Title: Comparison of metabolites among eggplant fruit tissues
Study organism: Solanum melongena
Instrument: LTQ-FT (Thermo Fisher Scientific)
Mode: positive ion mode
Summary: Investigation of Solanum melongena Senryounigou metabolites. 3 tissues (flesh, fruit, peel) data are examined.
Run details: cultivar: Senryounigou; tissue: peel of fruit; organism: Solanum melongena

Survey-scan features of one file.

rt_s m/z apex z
271 309.998 4.8e2 -
271 391.264 4.3e2 -
271 551.340 3.7e2 -
271 1146.675 3.2e2 -
271 1147.812 2.9e2 -
274 812.420 6.5e2 -
274 810.309 3.1e2 -
277 376.019 9.2e2 -
277 188.018 5.9e2 -
285 192.063 3.0e3 -
290 562.359 1.7e3 -
292 562.315 3.0e3 -
292 235.182 2.7e3 -
292 192.064 1.9e3 -
294 265.019 3.1e3 -
294 265.006 2.3e3 -
294 562.349 1.9e3 -
296 265.009 2.0e3 -
296 265.020 1.9e3 -
296 192.057 1.5e3 -
298 241.999 4.0e3 -
298 327.986 3.5e3 -
307 235.176 8.8e2 -
310 1212.780 3.2e3 1
310 606.893 2.0e3 -
310 1101.746 1.1e3 -
313 391.285 2.0e3 -
313 1101.614 9.2e2 -
316 380.032 3.2e3 -
316 811.419 2.5e3 -
316 609.308 1.1e3 -
316 378.026 1.1e3 -
316 810.441 1.1e3 2
316 810.372 1.0e3 -
316 609.268 9.7e2 -
316 304.634 7.6e2 -
316 810.461 6.8e2 -
319 235.180 3.9e3 -
327 287.162 3.7e3 -
327 569.828 9.8e2 -
329 922.558 4.2e3 -
329 429.241 3.0e3 -
329 921.558 3.0e3 -
329 235.182 1.1e3 -
332 794.712 4.1e3 -
332 962.635 3.6e3 -
332 668.674 3.5e3 -
332 168.930 3.0e3 -
332 837.597 2.1e3 -
332 1130.464 1.9e3 -
332 712.619 1.7e3 -
332 374.790 1.7e3 -
332 374.794 1.5e3 -
332 569.806 1.1e3 -
334 670.672 3.5e3 -
334 1132.461 3.2e3 -
334 794.663 2.6e3 -
334 714.651 2.6e3 -
334 290.842 2.4e3 -
334 542.711 2.1e3 -
334 626.709 1.8e3 -
334 796.658 1.8e3 -
334 206.880 1.4e3 -
336 710.689 3.9e3 -
336 290.853 2.9e3 -
336 374.799 2.8e3 -
336 374.814 2.6e3 -
336 290.843 2.3e3 -
336 838.596 2.0e3 -
336 544.740 1.8e3 -
336 206.883 1.4e3 -
336 880.521 1.3e3 -
338 208.884 3.7e3 -
338 1494.518 3.1e3 -
338 626.667 2.0e3 -
340 206.888 2.2e3 -
342 1140.527 1.3e3 -
349 378.035 3.6e3 -
353 147.075 1.7e3 -
355 376.044 1.2e3 -
365 446.186 3.8e3 -
367 258.115 2.9e3 -
367 258.104 1.8e3 -
369 343.124 2.4e3 -
371 649.248 3.9e3 -
371 428.176 3.1e3 -
371 162.553 3.0e3 -
371 505.176 2.3e3 -
371 326.106 1.8e3 -
371 383.077 1.3e3 -
373 522.203 3.5e3 -
373 885.250 3.1e3 -
373 162.553 2.7e3 -
373 326.127 2.0e3 -
373 162.552 1.8e3 -
373 162.554 1.6e3 -
373 361.134 1.2e3 -
375 543.132 3.4e3 -
375 519.178 3.1e3 -
375 219.026 2.4e3 -
375 384.150 2.2e3 -
375 864.319 1.8e3 -
377 325.124 2.7e3 -
377 204.087 1.2e3 -
377 378.021 1.2e3 -
384 1139.613 1.3e3 -
384 1139.741 1.1e3 -
384 190.541 6.9e2 -
387 723.144 1.2e3 -
387 190.540 9.9e2 -
387 360.132 9.7e2 -
387 1140.706 8.9e2 -
387 376.019 8.7e2 -
389 685.240 4.2e3 -
389 381.070 4.2e3 -
389 446.187 3.0e3 -
389 360.155 2.9e3 -
389 360.141 2.6e3 -
389 381.074 2.6e3 -
389 723.217 2.4e3 -
389 343.124 2.2e3 -
389 380.024 8.5e2 -
391 360.159 2.3e3 -
391 723.162 2.1e3 -
391 723.234 2.1e3 -
391 381.059 1.4e3 -
391 360.137 1.4e3 -
391 190.537 1.2e3 -
391 190.538 1.1e3 -
391 376.024 9.5e2 -
391 360.163 7.6e2 -
391 378.016 7.6e2 -
394 1141.660 2.5e3 -
394 383.078 2.3e3 -
394 1119.728 1.7e3 -
394 264.076 1.1e3 -
394 609.268 9.5e2 -
396 264.074 2.1e3 -
396 379.038 1.7e3 -
396 376.029 1.5e3 -
396 1102.785 9.5e2 -
399 235.181 3.1e3 -
399 1102.750 9.3e2 -
401 630.110 1.9e3 -
401 1101.616 1.2e3 -
401 324.207 7.2e2 -
401 1101.536 6.9e2 -
404 645.130 4.0e3 -
404 607.171 3.3e3 -
407 378.039 2.5e3 -
407 810.371 1.4e3 2
409 811.919 9.5e2 -
415 376.044 2.4e3 -
415 376.028 2.4e3 -
415 609.243 1.9e3 -
417 659.160 2.9e3 -
417 638.230 2.8e3 -
424 245.077 2.2e3 -
427 1101.616 1.4e3 -
430 284.099 2.4e3 -
430 811.920 1.5e3 -
430 378.016 1.1e3 -
430 391.291 8.8e2 -
430 1119.780 8.2e2 -
430 391.295 5.7e2 -
433 249.206 1.0e3 -
433 391.273 4.7e2 -
436 376.019 1.3e3 -
438 906.429 2.2e3 2
438 423.017 1.7e3 -
438 1104.710 9.6e2 -
438 230.993 7.8e2 -
438 230.986 7.0e2 -
438 266.232 6.3e2 -
441 379.039 1.7e3 -
441 1102.619 1.5e3 -
441 376.048 1.2e3 1
441 1494.553 8.0e2 -
444 230.991 2.8e3 -
444 810.897 9.9e2 -
444 235.176 9.9e2 -
446 810.984 5.1e2 -
446 811.330 5.0e2 -
446 1141.572 4.7e2 -
449 377.041 9.1e2 -
449 1102.539 8.2e2 -
449 610.234 7.1e2 -
449 1102.581 6.7e2 -
452 1139.701 1.8e3 -
452 1139.743 1.7e3 1
452 376.019 1.0e3 -
452 810.349 9.2e2 -
452 1118.640 8.4e2 -
452 1102.824 6.8e2 -
452 1118.552 5.6e2 -
452 569.826 4.9e2 -
455 1118.774 1.4e3 -
455 1118.814 1.3e3 -
455 429.240 1.2e3 -
455 469.354 7.4e2 -
